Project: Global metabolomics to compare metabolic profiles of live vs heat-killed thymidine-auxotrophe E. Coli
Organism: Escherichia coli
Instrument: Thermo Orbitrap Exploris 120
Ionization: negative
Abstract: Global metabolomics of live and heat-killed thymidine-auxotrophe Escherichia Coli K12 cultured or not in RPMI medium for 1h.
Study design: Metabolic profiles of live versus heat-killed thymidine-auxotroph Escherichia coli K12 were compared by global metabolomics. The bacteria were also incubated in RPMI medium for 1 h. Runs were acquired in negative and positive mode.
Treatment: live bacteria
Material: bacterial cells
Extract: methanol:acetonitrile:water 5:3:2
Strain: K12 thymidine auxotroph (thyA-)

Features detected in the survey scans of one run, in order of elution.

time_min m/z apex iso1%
2.86 473.271 8.8e4 -
2.86 65.372 6.5e4 -
2.87 573.322 1.6e5 -
2.87 794.581 1.5e5 -
2.87 754.651 1.3e5 -
2.87 511.334 1.1e5 -
2.87 199.007 8.0e4 -
2.87 648.308 3.1e5 -
2.87 834.579 2.9e5 -
2.87 341.044 1.8e5 -
2.87 187.098 8.9e4 -
2.87 345.175 8.9e4 -
2.87 727.495 8.7e4 -
2.87 707.579 1.9e5 -
2.87 208.935 1.2e5 -
2.87 415.211 1.2e5 -
2.87 365.237 1.2e5 -
2.87 559.308 1.1e5 -
2.87 652.518 1.0e5 -
2.87 538.396 9.8e4 -
2.87 366.286 9.6e4 -
2.87 434.169 6.9e4 -
2.88 715.423 1.4e5 -
2.88 749.634 1.3e5 71
2.88 604.354 1.0e5 -
2.88 171.832 1.8e5 -
2.88 218.941 9.2e4 -
2.88 500.254 8.6e4 -
2.88 793.577 8.3e4 -
2.89 91.317 3.7e5 -
2.89 705.581 1.9e5 -
2.89 365.239 1.5e5 -
2.89 118.933 1.5e5 -
2.89 732.545 1.4e5 -
2.89 835.582 1.4e5 -
2.89 365.298 1.2e5 -
2.89 169.389 9.5e4 -
2.89 109.016 9.3e4 -
2.89 630.370 8.7e4 -
2.89 150.887 8.1e4 -
2.89 72.607 7.3e4 -
2.89 480.119 7.0e4 -
2.89 278.188 6.0e4 -
2.89 820.563 1.2e5 -
2.89 592.336 1.2e5 -
2.89 792.574 1.0e5 -
2.90 127.341 1.8e5 -
2.90 796.587 1.7e5 -
2.90 379.083 1.3e5 -
2.90 127.897 1.3e5 -
2.90 91.816 1.3e5 -
2.90 266.151 1.2e5 -
2.90 694.548 1.1e5 -
2.90 720.568 1.1e5 -
2.90 248.582 9.7e4 -
2.90 661.358 9.5e4 -
2.90 336.966 9.2e4 -
2.90 216.854 9.1e4 -
2.90 307.195 8.9e4 -
2.90 611.330 8.3e4 -
2.90 717.527 8.2e4 -
2.90 479.118 3.3e5 -
2.90 110.899 1.3e5 -
2.90 134.866 1.3e5 -
2.90 144.041 1.0e5 -
2.90 72.943 9.2e4 -
2.91 96.922 1.9e5 -
2.91 75.009 6.2e4 -
2.91 677.587 1.6e5 -
2.91 118.016 1.4e5 -
2.91 726.501 1.1e5 -
2.91 365.231 9.8e4 -
2.91 187.098 9.6e4 -
2.91 591.342 1.5e5 -
2.91 68.996 1.1e5 -
2.91 704.592 7.6e4 -
2.91 518.264 7.5e4 -
2.91 137.024 7.4e4 -
2.91 515.362 6.9e4 -
2.92 91.816 1.3e5 -
2.92 761.534 9.0e4 -
2.92 75.507 6.5e4 -
2.93 134.897 1.8e5 -
2.93 365.240 1.4e5 -
2.93 779.461 1.3e5 -
2.93 827.567 9.5e4 -
2.93 587.322 9.0e4 -
2.93 344.170 2.6e5 -
2.93 525.357 1.5e5 -
2.93 507.203 9.3e4 -
2.94 80.167 4.6e5 -
2.94 80.279 1.5e5 -
2.94 305.216 7.3e4 -
2.94 311.981 1.0e5 -
2.94 267.233 1.0e5 -
2.95 83.025 6.8e5 -
2.95 449.294 1.3e5 -
2.95 652.518 1.1e5 -
2.95 345.175 9.3e4 -
2.95 125.900 3.1e5 -
